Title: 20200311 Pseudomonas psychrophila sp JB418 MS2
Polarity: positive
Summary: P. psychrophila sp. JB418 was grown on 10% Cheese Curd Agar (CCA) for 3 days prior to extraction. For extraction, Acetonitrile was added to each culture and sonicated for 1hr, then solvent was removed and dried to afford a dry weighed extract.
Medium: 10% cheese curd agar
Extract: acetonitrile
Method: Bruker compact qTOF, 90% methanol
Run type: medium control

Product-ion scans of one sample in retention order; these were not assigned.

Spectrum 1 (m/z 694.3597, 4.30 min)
[145.058,12]
[147.080,10]
[169.097,14]
[179.117,8]
[181.057,9]
[191.116,10]
[199.104,22]
[204.106,8]
[215.151,9]
[217.137,13]
[219.148,100]
[219.196,12]
[220.149,30]
[226.113,9]
[227.099,27]
[228.110,9]
[245.129,11]
[247.143,62]
[248.144,11]
[249.179,9]
[309.750,11]
[318.188,18]
[478.929,9]
[582.239,10]
[587.606,9]
[594.926,9]
[669.413,10]
[685.797,9]

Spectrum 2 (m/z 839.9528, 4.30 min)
[147.078,15]
[155.082,14]
[164.078,10]
[183.147,11]
[185.168,20]
[207.100,7]
[209.129,6]
[213.161,17]
[217.084,7]
[217.133,17]
[219.143,6]
[223.151,7]
[238.116,7]
[244.130,100]
[245.132,30]
[245.164,6]
[252.132,9]
[263.140,10]
[331.198,6]
[337.228,11]
[376.218,21]
[377.227,8]
[473.288,8]
[579.172,6]
[612.307,9]
[652.346,11]
[652.838,7]
[733.914,6]

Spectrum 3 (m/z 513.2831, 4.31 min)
[171.152,40]
[179.158,9]
[193.056,10]
[199.142,12]
[200.151,11]
[217.136,15]
[227.100,13]
[243.152,11]
[245.110,100]
[245.130,54]
[246.127,19]
[258.010,9]
[319.186,12]
[333.081,9]
[342.187,12]
[360.381,9]
[370.421,10]
[390.727,13]
[393.698,13]
[405.195,11]
[416.162,10]
[428.503,16]
[453.231,12]
[454.242,10]
[455.265,18]
[472.283,12]
[473.297,10]
[485.200,11]

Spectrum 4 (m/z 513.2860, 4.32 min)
[156.074,12]
[171.152,13]
[195.116,20]
[200.144,10]
[207.119,11]
[217.127,10]
[227.099,11]
[241.063,13]
[245.113,100]
[246.119,18]
[332.174,13]
[342.171,11]
[342.201,10]
[357.150,10]
[379.898,10]
[381.233,12]
[388.162,12]
[412.217,10]
[413.080,11]
[431.278,10]
[455.269,15]
[456.278,13]
[457.371,13]
[461.156,10]
[471.216,10]
[484.071,13]
[497.727,11]
[505.138,11]

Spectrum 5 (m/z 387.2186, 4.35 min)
[164.986,14]
[166.087,19]
[175.123,31]
[176.086,14]
[178.084,21]
[180.087,18]
[184.083,18]
[185.101,37]
[198.849,16]
[200.098,14]
[200.143,17]
[209.060,20]
[226.035,23]
[226.090,26]
[253.026,16]
[262.153,20]
[268.934,15]
[288.198,20]
[289.216,14]
[294.146,86]
[295.177,18]
[295.837,14]
[301.831,14]
[305.158,48]
[306.185,17]
[322.190,100]
[323.192,33]
[331.853,15]

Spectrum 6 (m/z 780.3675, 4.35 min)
[145.045,19]
[146.061,58]
[159.092,17]
[169.134,19]
[174.089,13]
[183.148,20]
[183.175,18]
[188.073,88]
[189.071,12]
[194.130,12]
[195.077,15]
[205.096,100]
[205.132,16]
[211.146,25]
[212.104,20]
[230.136,31]
[244.095,16]
[291.172,23]
[292.129,18]
[294.139,13]
[415.237,54]
[416.247,28]
[417.231,14]
[421.159,18]
[446.188,14]
[690.162,13]
[692.067,12]
[720.160,12]

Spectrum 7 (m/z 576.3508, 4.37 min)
[155.087,21]
[183.150,20]
[185.165,81]
[213.157,24]
[213.173,23]
[219.151,22]
[220.112,16]
[221.018,16]
[229.154,100]
[230.162,19]
[288.058,15]
[313.249,15]
[338.981,14]
[382.219,13]
[404.717,15]
[414.676,16]
[435.114,15]
[441.790,15]
[442.260,17]
[443.163,14]
[454.361,17]
[461.346,14]
[461.778,15]
[464.931,15]
[474.273,18]
[480.880,17]
[492.204,17]
[527.806,15]

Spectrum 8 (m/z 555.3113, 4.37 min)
[146.064,10]
[155.081,7]
[182.081,7]
[185.169,7]
[188.075,7]
[192.027,8]
[199.184,9]
[200.187,8]
[204.007,6]
[205.129,6]
[227.169,10]
[233.164,100]
[234.177,14]
[245.155,6]
[249.216,6]
[261.158,41]
[261.217,6]
[287.145,6]
[295.161,32]
[296.173,8]
[318.178,6]
[377.805,6]
[401.301,6]
[408.309,5]
[433.031,5]
[442.175,7]
[444.740,6]
[484.430,6]

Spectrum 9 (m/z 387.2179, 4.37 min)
[151.947,15]
[155.076,19]
[166.087,21]
[175.126,14]
[181.071,31]
[183.111,15]
[209.055,29]
[211.136,15]
[234.000,14]
[253.164,25]
[254.164,17]
[257.873,15]
[262.165,14]
[263.192,14]
[276.037,17]
[279.108,17]
[288.209,30]
[293.098,20]
[294.139,48]
[297.086,18]
[298.186,15]
[305.163,62]
[305.201,21]
[322.027,16]
[322.188,100]
[323.196,37]
[324.157,14]
[353.883,14]

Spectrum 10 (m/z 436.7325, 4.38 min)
[145.050,15]
[157.107,15]
[166.083,29]
[175.121,28]
[183.115,54]
[201.124,68]
[213.150,13]
[230.133,13]
[237.031,18]
[253.165,28]
[270.193,17]
[282.052,14]
[288.205,38]
[295.687,100]
[296.191,18]
[299.015,16]
[305.158,20]
[313.686,81]
[314.185,33]
[314.685,22]
[322.190,75]
[324.119,14]
[328.692,15]
[337.690,21]
[350.151,19]
[354.123,16]
[401.285,40]
[414.669,17]

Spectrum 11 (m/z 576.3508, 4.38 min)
[155.081,21]
[169.132,28]
[185.165,65]
[213.162,29]
[219.144,8]
[223.148,7]
[229.156,100]
[231.181,9]
[242.841,8]
[254.160,7]
[261.176,7]
[270.181,14]
[296.175,7]
[340.867,8]
[377.233,9]
[404.718,23]
[405.220,8]
[417.907,8]
[441.783,16]
[447.272,15]
[461.810,11]
[462.906,7]
[470.281,7]
[470.768,11]
[505.570,8]
[518.319,10]
[519.290,10]
[531.495,7]

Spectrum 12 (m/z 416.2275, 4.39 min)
[155.125,17]
[155.973,12]
[166.093,17]
[173.055,23]
[183.115,100]
[196.995,12]
[199.073,13]
[201.123,36]
[212.112,12]
[216.098,13]
[226.084,15]
[228.137,24]
[229.119,37]
[244.090,14]
[288.197,16]
[294.138,12]
[305.169,12]
[306.168,14]
[314.678,18]
[322.190,59]
[323.189,20]
[324.192,29]
[350.154,38]
[357.168,15]
[382.664,11]
[383.177,11]
[391.161,13]
[414.174,21]

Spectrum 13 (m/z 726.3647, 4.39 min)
[183.146,31]
[188.073,36]
[193.111,16]
[194.114,16]
[198.112,20]
[205.098,100]
[209.087,13]
[211.144,20]
[212.143,20]
[230.140,38]
[231.164,13]
[248.142,14]
[279.945,13]
[284.123,13]
[340.169,13]
[368.127,13]
[415.230,44]
[416.241,20]
[471.151,15]
[510.208,14]
[520.080,15]
[551.893,14]
[567.127,14]
[583.435,13]
[603.891,13]
[621.672,13]
[663.275,18]
[663.819,15]

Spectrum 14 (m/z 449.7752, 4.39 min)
[154.100,27]
[156.095,52]
[157.113,28]
[169.107,75]
[172.019,25]
[180.130,27]
[183.157,26]
[186.138,45]
[201.133,26]
[211.148,30]
[216.023,26]
[217.131,38]
[217.157,35]
[231.168,80]
[231.188,74]
[252.004,26]
[278.153,100]
[283.101,29]
[309.045,24]
[323.191,27]
[324.146,25]
[333.062,43]
[349.657,32]
[401.288,34]
[413.144,31]
[414.178,32]
[430.259,37]
[435.271,56]

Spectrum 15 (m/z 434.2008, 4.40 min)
[145.051,29]
[158.985,17]
[171.017,17]
[183.113,79]
[201.125,100]
[254.054,24]
[268.104,20]
[275.184,21]
[288.207,21]
[295.684,96]
[296.194,29]
[300.085,16]
[305.162,17]
[313.685,63]
[314.180,27]
[322.186,57]
[324.116,26]
[337.693,31]
[354.122,40]
[359.125,19]
[368.118,57]
[369.119,22]
[377.133,32]
[385.182,17]
[422.184,21]
[428.191,59]
[428.523,44]
[428.863,37]

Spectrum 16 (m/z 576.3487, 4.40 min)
[154.096,8]
[155.082,29]
[169.136,15]
[172.115,11]
[185.165,83]
[204.094,8]
[211.166,10]
[213.162,39]
[214.156,14]
[217.132,8]
[229.153,100]
[230.151,8]
[230.170,8]
[270.177,13]
[369.211,8]
[386.203,9]
[391.224,9]
[404.727,27]
[410.265,9]
[441.763,17]
[442.280,10]
[447.769,10]
[453.243,8]
[461.268,13]
[462.787,11]
[470.276,18]
[471.360,9]
[526.823,9]

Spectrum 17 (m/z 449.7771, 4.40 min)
[147.040,24]
[152.077,24]
[155.975,28]
[169.108,100]
[172.997,38]
[183.155,43]
[186.140,33]
[201.139,25]
[202.981,24]
[210.092,24]
[214.145,31]
[216.102,32]
[217.134,28]
[231.172,76]
[232.179,38]
[235.072,26]
[243.116,30]
[259.056,24]
[270.206,28]
[278.153,59]
[278.178,34]
[303.062,26]
[337.079,25]
[355.156,26]
[364.067,24]
[401.288,25]
[405.684,25]
[430.261,45]

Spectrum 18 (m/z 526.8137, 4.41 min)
[155.082,31]
[169.131,14]
[183.150,26]
[184.153,9]
[211.141,15]
[211.162,12]
[239.142,12]
[249.131,11]
[342.208,19]
[342.241,26]
[343.209,10]
[343.243,13]
[347.875,9]
[355.328,10]
[356.197,32]
[374.158,10]
[382.256,10]
[390.727,33]
[391.225,20]
[393.234,14]
[404.725,100]
[405.226,42]
[405.284,13]
[405.731,22]
[447.260,20]
[447.769,28]
[460.038,9]
[461.265,10]

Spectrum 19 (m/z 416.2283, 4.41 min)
[145.062,34]
[154.993,16]
[155.118,15]
[155.972,19]
[157.096,14]
[173.058,28]
[175.120,19]
[183.112,72]
[187.051,17]
[200.138,15]
[201.124,49]
[227.069,18]
[227.170,17]
[229.137,15]
[305.157,25]
[309.137,15]
[314.670,22]
[319.678,16]
[322.190,100]
[341.134,23]
[350.142,33]
[350.663,23]
[383.171,17]
[391.182,15]
[393.209,24]
[399.208,26]
[405.172,15]
[414.193,56]

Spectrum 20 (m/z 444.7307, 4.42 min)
[153.066,12]
[155.118,14]
[166.098,13]
[175.118,29]
[180.930,17]
[183.120,13]
[199.068,100]
[200.076,16]
[200.151,14]
[227.065,88]
[228.074,13]
[253.165,12]
[288.202,23]
[289.192,19]
[305.160,20]
[305.189,15]
[306.158,13]
[314.675,39]
[322.188,86]
[323.190,14]
[341.106,37]
[341.139,22]
[341.392,13]
[342.110,19]
[374.135,16]
[435.275,73]
[436.165,13]
[436.275,37]

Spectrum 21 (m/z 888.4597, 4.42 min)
[156.113,37]
[181.058,43]
[199.072,60]
[200.140,32]
[227.072,41]
[244.126,34]
[282.938,32]
[341.104,100]
[342.085,37]
[385.930,32]
[418.241,56]
[426.192,34]
[443.241,32]
[454.174,41]
[454.216,49]
[484.305,32]
[524.657,38]
[530.332,32]
[609.325,31]
[615.726,31]
[622.470,40]
[662.380,34]
[664.331,42]
[688.310,35]
[711.849,32]
[738.305,33]
[741.381,49]
[742.427,36]

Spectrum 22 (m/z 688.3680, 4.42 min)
[155.080,28]
[159.092,20]
[167.111,17]
[169.132,100]
[195.076,15]
[201.135,19]
[205.096,18]
[212.108,25]
[213.122,27]
[222.033,15]
[230.111,20]
[231.115,19]
[245.154,15]
[251.136,22]
[284.039,14]
[338.142,46]
[392.259,14]
[409.205,24]
[410.208,20]
[437.198,37]
[438.201,23]
[510.799,17]
[522.304,20]
[550.274,20]
[551.337,19]
[561.369,14]
[576.982,14]
[581.424,15]

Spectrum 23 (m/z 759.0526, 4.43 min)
[147.081,8]
[169.103,8]
[192.103,11]
[199.111,21]
[201.130,7]
[205.097,15]
[213.116,10]
[217.133,27]
[219.148,60]
[220.155,17]
[227.101,22]
[228.128,7]
[239.108,6]
[245.124,8]
[246.137,6]
[247.145,100]
[248.145,20]
[279.150,6]
[318.183,65]
[319.184,15]
[319.213,8]
[355.161,7]
[608.219,6]
[670.693,12]
[671.693,8]
[677.022,8]
[747.035,8]
[759.050,9]

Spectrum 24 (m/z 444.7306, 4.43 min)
[153.069,23]
[155.125,21]
[156.993,14]
[182.046,22]
[183.111,24]
[185.103,22]
[199.070,62]
[200.087,14]
[200.138,41]
[209.124,14]
[223.061,16]
[225.042,17]
[227.065,97]
[228.137,14]
[238.041,14]
[253.173,28]
[277.003,27]
[288.207,17]
[305.165,14]
[314.667,20]
[322.182,100]
[339.663,16]
[341.107,41]
[366.977,16]
[394.672,16]
[418.262,15]
[435.267,85]
[436.284,18]

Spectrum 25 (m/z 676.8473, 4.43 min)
[166.083,7]
[181.096,9]
[183.147,7]
[188.103,7]
[195.121,10]
[201.114,10]
[209.124,7]
[212.108,6]
[213.122,42]
[217.125,7]
[219.151,9]
[229.101,6]
[245.131,6]
[246.126,6]
[247.151,8]
[263.139,100]
[264.142,22]
[284.169,7]
[317.163,8]
[326.164,6]
[360.190,22]
[392.190,6]
[427.252,7]
[456.751,7]
[474.204,6]
[501.043,9]
[545.292,7]
[546.278,6]

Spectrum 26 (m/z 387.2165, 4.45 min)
[153.070,5]
[166.084,13]
[175.123,18]
[176.122,6]
[181.059,29]
[183.112,11]
[185.100,11]
[198.091,9]
[209.055,17]
[226.082,17]
[231.122,9]
[253.166,33]
[254.176,6]
[262.167,6]
[263.133,10]
[270.194,11]
[288.204,26]
[289.217,5]
[294.145,61]
[295.144,9]
[298.187,5]
[305.156,24]
[311.173,6]
[314.675,9]
[315.181,6]
[322.185,100]
[323.184,20]
[383.283,5]

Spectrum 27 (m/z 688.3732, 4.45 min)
[155.080,36]
[155.097,19]
[167.090,23]
[169.105,29]
[169.135,100]
[183.109,19]
[183.147,21]
[197.128,52]
[198.129,20]
[219.153,19]
[241.081,39]
[245.189,21]
[257.106,18]
[264.136,20]
[292.160,19]
[338.126,35]
[338.172,27]
[409.212,68]
[437.202,97]
[437.250,22]
[438.205,33]
[439.222,20]
[568.322,30]
[568.833,42]
[607.322,23]
[685.398,21]
[685.430,19]
[686.409,34]

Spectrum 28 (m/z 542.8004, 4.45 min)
[169.131,14]
[170.139,12]
[171.114,13]
[197.127,17]
[223.124,9]
[230.050,9]
[230.112,29]
[242.956,10]
[263.141,39]
[265.161,10]
[280.170,12]
[296.125,11]
[296.209,10]
[328.823,8]
[360.191,100]
[361.194,56]
[377.655,8]
[385.746,11]
[395.266,12]
[408.015,9]
[413.214,10]
[432.260,9]
[435.286,9]
[441.287,9]
[447.998,8]
[452.275,8]
[460.155,8]
[532.786,8]

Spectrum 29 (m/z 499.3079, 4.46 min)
[152.082,8]
[155.082,13]
[169.127,11]
[183.147,9]
[210.078,11]
[211.144,10]
[217.135,14]
[219.141,12]
[222.128,12]
[231.172,50]
[232.175,14]
[239.151,14]
[239.177,19]
[251.145,9]
[313.196,9]
[313.701,16]
[314.686,10]
[323.199,11]
[327.687,100]
[327.730,18]
[328.190,53]
[328.687,10]
[338.176,9]
[370.223,18]
[384.228,9]
[405.171,12]
[435.277,12]
[459.245,11]

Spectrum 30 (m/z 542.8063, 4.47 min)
[169.135,17]
[190.089,8]
[197.128,16]
[219.151,12]
[247.154,10]
[263.138,50]
[264.134,12]
[296.192,18]
[297.200,8]
[298.173,9]
[298.206,12]
[314.116,9]
[346.923,8]
[360.194,100]
[361.194,17]
[363.157,8]
[378.988,9]
[385.203,13]
[387.247,9]
[395.258,10]
[397.240,16]
[419.723,8]
[422.827,8]
[434.180,8]
[447.498,12]
[456.765,9]
[469.370,9]
[510.264,8]
